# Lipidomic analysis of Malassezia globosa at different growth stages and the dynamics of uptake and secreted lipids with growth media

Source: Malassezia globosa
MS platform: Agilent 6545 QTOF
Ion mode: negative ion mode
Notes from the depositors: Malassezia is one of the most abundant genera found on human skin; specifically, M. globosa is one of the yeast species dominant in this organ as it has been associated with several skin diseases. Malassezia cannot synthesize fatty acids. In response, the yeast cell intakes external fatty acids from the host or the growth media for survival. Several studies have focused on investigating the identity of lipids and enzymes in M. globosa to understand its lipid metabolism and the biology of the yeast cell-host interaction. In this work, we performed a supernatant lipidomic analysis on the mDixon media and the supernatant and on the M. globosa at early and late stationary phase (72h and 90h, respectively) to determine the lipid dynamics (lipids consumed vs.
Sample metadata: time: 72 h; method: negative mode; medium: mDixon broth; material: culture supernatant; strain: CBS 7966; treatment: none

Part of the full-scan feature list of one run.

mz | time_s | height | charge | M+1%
168.836 | 525 | 1.2e3 | - | -
513.328 | 525 | 1.0e3 | - | -
128.998 | 525 | 1.7e3 | - | -
983.991 | 525 | 1.1e3 | - | -
233.031 | 525 | 9.6e2 | - | -
119.026 | 525 | 1.4e3 | - | -
106.042 | 525 | 1.1e3 | - | -
247.025 | 526 | 1.2e3 | - | -
235.023 | 526 | 1.2e3 | - | -
104.997 | 526 | 1.5e3 | - | -
156.015 | 526 | 1.1e3 | - | -
230.015 | 526 | 1.0e3 | - | -
201.023 | 526 | 1.8e3 | - | -
177.017 | 527 | 1.0e3 | - | -
231.012 | 527 | 1.0e3 | - | -
176.020 | 528 | 1.0e3 | - | -
233.009 | 528 | 2.5e3 | - | -
232.013 | 528 | 1.8e3 | - | -
734.538 | 528 | 1.6e3 | - | -
207.011 | 528 | 1.3e3 | - | -
234.026 | 528 | 1.2e3 | - | -
134.895 | 528 | 1.0e3 | - | -
172.831 | 529 | 1.5e3 | - | -
221.025 | 529 | 1.1e3 | - | -
249.021 | 529 | 1.5e3 | - | -
175.021 | 529 | 1.4e3 | - | -
173.028 | 529 | 9.9e2 | - | -
516.325 | 530 | 1.7e3 | - | -
129.021 | 530 | 1.8e3 | - | -
645.512 | 530 | 1.6e3 | 1 | 56
309.281 | 530 | 1.6e3 | - | -
418.327 | 530 | 1.0e3 | - | -
105.017 | 531 | 1.7e3 | - | -
132.923 | 531 | 1.6e3 | - | -
223.029 | 532 | 2.2e3 | - | -
139.007 | 532 | 1.5e3 | - | -
489.280 | 532 | 9.8e2 | - | -
311.169 | 532 | 2.1e3 | - | -
293.179 | 532 | 1.5e3 | - | -
459.327 | 532 | 1.3e3 | - | -
239.060 | 532 | 2.1e3 | - | -
415.324 | 532 | 1.2e3 | - | -
465.342 | 533 | 1.3e3 | - | -
451.293 | 533 | 1.3e3 | 1 | 45
265.149 | 533 | 9.9e2 | - | -
416.326 | 533 | 9.9e2 | - | -
313.079 | 534 | 1.6e3 | - | -
247.062 | 534 | 1.1e3 | - | -
312.173 | 534 | 9.6e2 | - | -
159.021 | 534 | 1.0e3 | - | -
339.201 | 534 | 2.3e3 | - | -
115.921 | 534 | 1.9e3 | - | -
489.319 | 535 | 1.0e3 | - | -
248.025 | 536 | 1.9e3 | - | -
132.013 | 537 | 2.1e3 | - | -
104.021 | 537 | 9.9e2 | - | -
146.012 | 537 | 1.9e3 | - | -
103.002 | 537 | 1.7e3 | - | -
461.310 | 538 | 1.0e3 | - | -
671.528 | 539 | 1.9e3 | 1 | 60
235.023 | 539 | 1.1e3 | - | -
220.030 | 541 | 1.1e3 | - | -
207.011 | 541 | 1.1e3 | - | -
191.016 | 541 | 1.5e3 | - | -
107.025 | 541 | 1.1e3 | - | -
746.616 | 542 | 9.6e2 | - | -
247.024 | 542 | 1.3e3 | - | -
206.014 | 542 | 1.2e3 | - | -
112.007 | 542 | 1.1e3 | - | -
168.836 | 543 | 1.3e3 | - | -
119.025 | 543 | 1.1e3 | - | -
230.014 | 543 | 1.1e3 | - | -
234.027 | 544 | 1.6e3 | - | -
245.030 | 544 | 1.3e3 | - | -
525.454 | 544 | 1.2e3 | - | -
457.298 | 545 | 1.0e3 | - | -
133.010 | 545 | 2.4e3 | - | -
311.297 | 547 | 1.4e3 | - | -
156.014 | 547 | 1.3e3 | - | -
132.923 | 547 | 1.6e3 | - | -
219.049 | 548 | 9.3e2 | - | -
231.014 | 548 | 1.0e3 | - | -
643.497 | 548 | 9.2e2 | - | -
207.010 | 549 | 1.3e3 | - | -
174.024 | 549 | 1.8e3 | - | -
915.604 | 550 | 1.1e3 | 1 | 72
219.011 | 551 | 9.8e2 | - | -
163.003 | 551 | 9.5e2 | - | -
221.024 | 551 | 9.5e2 | - | -
737.185 | 551 | 1.1e3 | - | -
104.001 | 552 | 1.3e3 | - | -
684.522 | 553 | 1.4e3 | 1 | 39
176.020 | 553 | 1.1e3 | - | -
485.316 | 553 | 1.1e3 | - | -
249.021 | 554 | 2.0e3 | - | -
247.024 | 554 | 1.5e3 | - | -
782.173 | 555 | 1.0e3 | - | -
429.286 | 556 | 1.5e3 | - | -
785.169 | 556 | 1.0e3 | 1 | 41
531.324 | 556 | 1.0e3 | - | -
